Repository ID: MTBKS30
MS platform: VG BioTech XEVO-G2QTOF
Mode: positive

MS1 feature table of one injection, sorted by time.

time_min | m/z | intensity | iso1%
11.00 | 279.232 | 5.5e2 | -
11.01 | 371.259 | 4.9e2 | -
11.01 | 153.134 | 4.5e2 | -
11.01 | 422.379 | 3.7e2 | -
11.01 | 377.323 | 8.8e2 | -
11.01 | 694.179 | 5.2e2 | -
11.01 | 415.284 | 4.5e2 | -
11.01 | 738.237 | 3.9e2 | 44
11.01 | 599.408 | 3.6e2 | -
11.01 | 591.385 | 4.4e2 | -
11.01 | 731.115 | 4.2e2 | 45
11.01 | 598.624 | 3.5e2 | -
11.01 | 615.413 | 3.5e2 | -
11.02 | 710.202 | 7.9e2 | -
11.02 | 268.082 | 3.8e2 | -
11.02 | 763.235 | 5.2e2 | -
11.02 | 268.087 | 4.3e2 | -
11.02 | 265.251 | 3.7e2 | -
11.02 | 607.282 | 3.5e2 | -
11.02 | 626.653 | 5.5e2 | -
11.02 | 124.086 | 3.6e2 | -
11.02 | 627.668 | 3.5e2 | -
11.02 | 732.140 | 4.4e2 | -
11.02 | 752.224 | 3.8e2 | -
11.02 | 752.214 | 3.6e2 | -
11.02 | 795.251 | 5.3e2 | -
11.02 | 503.331 | 4.1e2 | -
11.03 | 731.138 | 8.0e2 | -
11.03 | 526.432 | 4.3e2 | -
11.03 | 187.126 | 4.2e2 | -
11.03 | 391.283 | 6.0e2 | -
11.03 | 607.279 | 4.1e2 | -
11.04 | 268.273 | 4.1e2 | -
11.04 | 503.339 | 3.6e2 | -
11.04 | 251.185 | 4.8e2 | -
11.04 | 254.155 | 4.5e2 | -
11.04 | 356.352 | 7.1e2 | -
11.04 | 403.303 | 4.0e2 | -
11.05 | 626.659 | 3.5e2 | -
11.05 | 153.126 | 3.5e2 | -
11.05 | 356.346 | 4.8e2 | -
11.05 | 245.118 | 4.8e2 | -
11.05 | 609.289 | 4.3e2 | -
11.05 | 658.507 | 3.9e2 | -
11.05 | 224.160 | 8.3e2 | -
11.05 | 438.378 | 4.0e2 | -
11.05 | 609.305 | 3.5e2 | -
11.06 | 255.230 | 3.9e2 | -
11.06 | 297.242 | 4.6e2 | -
11.06 | 607.291 | 4.2e2 | -
11.06 | 354.408 | 5.6e2 | -
11.06 | 482.408 | 4.7e2 | -
11.06 | 503.336 | 4.1e2 | -
11.07 | 207.159 | 6.2e2 | -
11.07 | 377.321 | 6.5e2 | -
11.07 | 794.266 | 5.6e2 | -
11.07 | 333.299 | 3.9e2 | -
11.07 | 245.114 | 3.8e2 | -
11.07 | 607.278 | 3.6e2 | -
11.07 | 459.310 | 4.0e2 | -
11.08 | 599.411 | 4.1e2 | -
11.08 | 271.284 | 6.9e2 | -
11.08 | 104.106 | 4.2e2 | -
11.08 | 254.151 | 4.0e2 | -
11.08 | 136.021 | 3.9e2 | -
11.09 | 111.020 | 5.8e2 | -
11.09 | 235.181 | 4.6e2 | -
11.10 | 607.288 | 4.8e2 | -
11.10 | 235.179 | 4.3e2 | -
11.10 | 207.158 | 5.7e2 | -
11.11 | 659.226 | 8.0e2 | -
11.11 | 1241.536 | 6.5e2 | 70
11.11 | 1241.498 | 3.7e2 | -
11.11 | 279.232 | 5.3e2 | -
11.11 | 624.279 | 3.9e2 | -
11.12 | 142.122 | 4.9e2 | -
11.12 | 660.227 | 3.9e2 | -
11.12 | 265.252 | 7.8e2 | -
11.12 | 371.101 | 3.8e2 | -
11.12 | 391.282 | 4.3e2 | -
11.13 | 609.275 | 3.7e2 | -
11.13 | 1241.524 | 5.2e2 | -
11.13 | 142.096 | 3.9e2 | -
11.13 | 279.233 | 3.7e2 | -
11.13 | 281.249 | 6.3e2 | -
11.13 | 284.293 | 5.5e2 | -
11.13 | 284.290 | 5.7e2 | -
11.14 | 279.228 | 4.0e2 | -
11.14 | 599.410 | 3.6e2 | -
11.14 | 607.293 | 4.0e2 | -
11.15 | 293.206 | 3.6e2 | -
11.15 | 191.959 | 3.8e2 | -
11.16 | 281.247 | 6.7e2 | -
11.16 | 245.115 | 5.6e2 | -
11.16 | 235.178 | 4.2e2 | -
11.16 | 171.149 | 8.6e2 | 16
11.16 | 240.158 | 5.3e2 | -
11.17 | 254.153 | 4.8e2 | -
11.17 | 236.143 | 4.4e2 | -
11.17 | 267.271 | 4.1e2 | -
11.17 | 391.286 | 3.6e2 | 42
11.18 | 283.265 | 4.5e2 | -
11.18 | 637.269 | 3.7e2 | -
11.18 | 207.159 | 6.0e2 | -
11.18 | 595.300 | 3.7e2 | -
11.19 | 281.250 | 4.5e2 | -
11.19 | 142.097 | 4.0e2 | -
11.20 | 207.156 | 5.4e2 | -
11.20 | 236.140 | 3.9e2 | -
11.20 | 338.335 | 4.4e2 | -
11.20 | 637.262 | 4.8e2 | -
11.20 | 649.428 | 4.1e2 | -
11.20 | 142.122 | 6.5e2 | -
11.20 | 235.181 | 4.5e2 | -
11.21 | 207.159 | 7.1e2 | -
11.21 | 338.340 | 3.6e2 | -
11.21 | 236.145 | 3.5e2 | -
11.21 | 170.097 | 3.5e2 | -
11.21 | 621.266 | 5.2e2 | -
11.22 | 240.162 | 5.2e2 | -
11.22 | 496.421 | 4.3e2 | -
11.22 | 595.288 | 3.7e2 | -
11.22 | 289.141 | 4.9e2 | -
11.22 | 540.450 | 5.5e2 | -
11.22 | 279.233 | 3.8e2 | -
11.22 | 149.021 | 3.7e2 | -
11.22 | 240.159 | 6.4e2 | -
11.23 | 104.107 | 8.5e2 | -
11.23 | 181.122 | 7.0e2 | -
11.23 | 599.413 | 6.7e2 | -
11.23 | 270.281 | 4.9e2 | -
11.23 | 600.409 | 4.2e2 | -
11.23 | 187.127 | 3.5e2 | -
11.23 | 473.321 | 5.5e2 | -
11.23 | 245.113 | 4.6e2 | -
11.23 | 236.148 | 3.7e2 | -
11.23 | 299.199 | 4.9e2 | -
11.24 | 599.407 | 8.4e2 | -
11.24 | 181.126 | 6.0e2 | -
11.24 | 600.418 | 4.7e2 | 25
11.24 | 391.286 | 4.4e2 | -
11.24 | 429.294 | 4.4e2 | -
11.24 | 136.023 | 3.6e2 | -
11.24 | 153.138 | 7.2e2 | -
11.24 | 130.159 | 6.3e2 | -
11.24 | 270.277 | 3.9e2 | -
11.24 | 182.191 | 3.6e2 | -
11.24 | 236.143 | 4.2e2 | -
11.24 | 452.396 | 3.8e2 | -
11.24 | 171.147 | 6.2e2 | -
11.24 | 391.342 | 3.9e2 | -
11.24 | 661.406 | 4.2e2 | -
11.25 | 479.274 | 3.9e2 | -
11.25 | 354.409 | 5.4e2 | -
11.25 | 240.162 | 5.0e2 | -
11.25 | 270.280 | 4.2e2 | -
11.25 | 621.280 | 4.1e2 | -
11.25 | 251.183 | 3.7e2 | -
11.26 | 354.414 | 4.3e2 | -
11.26 | 271.278 | 3.7e2 | -
11.26 | 242.284 | 4.3e2 | -
11.27 | 170.097 | 3.6e2 | -
11.27 | 354.404 | 6.1e2 | -
11.27 | 128.108 | 4.5e2 | -
11.27 | 153.142 | 4.4e2 | -
11.28 | 594.282 | 4.6e2 | -
11.28 | 385.273 | 4.2e2 | -
11.29 | 254.153 | 4.6e2 | 23
11.29 | 607.288 | 3.5e2 | -
11.29 | 271.273 | 3.5e2 | -
11.29 | 171.149 | 7.8e2 | -
11.29 | 593.270 | 7.6e2 | -
11.30 | 142.119 | 4.6e2 | -
11.30 | 423.304 | 4.0e2 | -
11.30 | 182.192 | 3.7e2 | -
11.30 | 142.124 | 6.9e2 | -
11.31 | 207.156 | 3.8e2 | -
11.31 | 240.161 | 4.9e2 | -
11.31 | 479.278 | 4.2e2 | -
11.31 | 354.410 | 5.4e2 | -
11.31 | 207.160 | 3.7e2 | -
11.32 | 599.403 | 7.6e2 | -
11.32 | 142.121 | 8.9e2 | -
11.32 | 600.421 | 5.0e2 | -
11.32 | 181.122 | 4.8e2 | -
11.32 | 593.278 | 4.5e2 | -
11.32 | 661.415 | 3.8e2 | -
11.33 | 599.420 | 5.6e2 | -
11.33 | 623.279 | 4.3e2 | -
11.33 | 623.289 | 5.2e2 | -
11.33 | 299.198 | 4.6e2 | 41
11.33 | 207.155 | 3.7e2 | -
11.34 | 128.107 | 5.0e2 | -
11.34 | 525.227 | 4.5e2 | -
11.34 | 234.962 | 4.0e2 | -
11.34 | 245.114 | 8.0e2 | -
11.34 | 111.018 | 3.6e2 | -
11.34 | 240.163 | 5.2e2 | -
11.35 | 142.122 | 9.2e2 | -
11.35 | 335.199 | 3.9e2 | -
